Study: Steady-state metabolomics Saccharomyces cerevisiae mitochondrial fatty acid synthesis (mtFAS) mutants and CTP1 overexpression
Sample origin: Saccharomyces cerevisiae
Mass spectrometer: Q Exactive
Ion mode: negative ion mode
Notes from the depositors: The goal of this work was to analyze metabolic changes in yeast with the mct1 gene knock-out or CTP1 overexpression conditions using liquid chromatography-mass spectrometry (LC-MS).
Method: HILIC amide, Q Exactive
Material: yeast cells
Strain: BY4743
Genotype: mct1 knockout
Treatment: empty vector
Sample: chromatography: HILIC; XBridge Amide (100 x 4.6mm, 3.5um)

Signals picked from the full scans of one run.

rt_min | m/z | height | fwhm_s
12.52 | 96.970 | 1.4e8 | 10
12.53 | 96.971 | 1.5e8 | 1
12.53 | 78.959 | 9.0e7 | 4
12.54 | 558.061 | 2.6e7 | 7
12.55 | 96.970 | 1.4e8 | 4
12.55 | 426.022 | 8.6e7 | 6
12.55 | 439.106 | 7.8e7 | 6
12.55 | 600.155 | 2.5e7 | 5
12.57 | 438.102 | 5.8e8 | 6
12.57 | 386.130 | 1.0e8 | 6
12.57 | 149.046 | 4.3e7 | 6
12.57 | 440.107 | 2.0e7 | 6
12.58 | 340.125 | 4.4e8 | 5
12.58 | 191.020 | 2.1e8 | 24
12.58 | 250.093 | 7.2e7 | 6
12.58 | 142.051 | 5.6e7 | 6
12.60 | 78.959 | 5.9e7 | 3
12.64 | 362.051 | 2.5e7 | 6
12.65 | 78.959 | 4.7e7 | 2
12.66 | 402.995 | 3.2e7 | 5
12.68 | 78.959 | 3.8e7 | 1
12.72 | 78.959 | 3.6e7 | 3
12.75 | 111.009 | 8.7e7 | 24
12.76 | 259.022 | 1.7e8 | 6
12.78 | 519.052 | 2.1e7 | 5
12.84 | 96.960 | 2.7e7 | 4
12.84 | 505.988 | 2.3e7 | 6
12.89 | 305.069 | 4.6e7 | 5
12.89 | 611.145 | 1.2e8 | 5
12.90 | 78.959 | 2.5e7 | 1
12.90 | 425.081 | 1.1e8 | 6
12.93 | 96.970 | 4.0e7 | 2
12.96 | 338.989 | 3.3e8 | 7
12.96 | 96.970 | 3.9e7 | 6
12.97 | 78.959 | 2.4e7 | 3
12.99 | 78.959 | 2.5e7 | 3
12.99 | 96.961 | 3.5e7 | 25
13.02 | 221.060 | 5.1e7 | 8
13.04 | 96.971 | 2.8e7 | 1
13.05 | 78.959 | 2.2e7 | 8
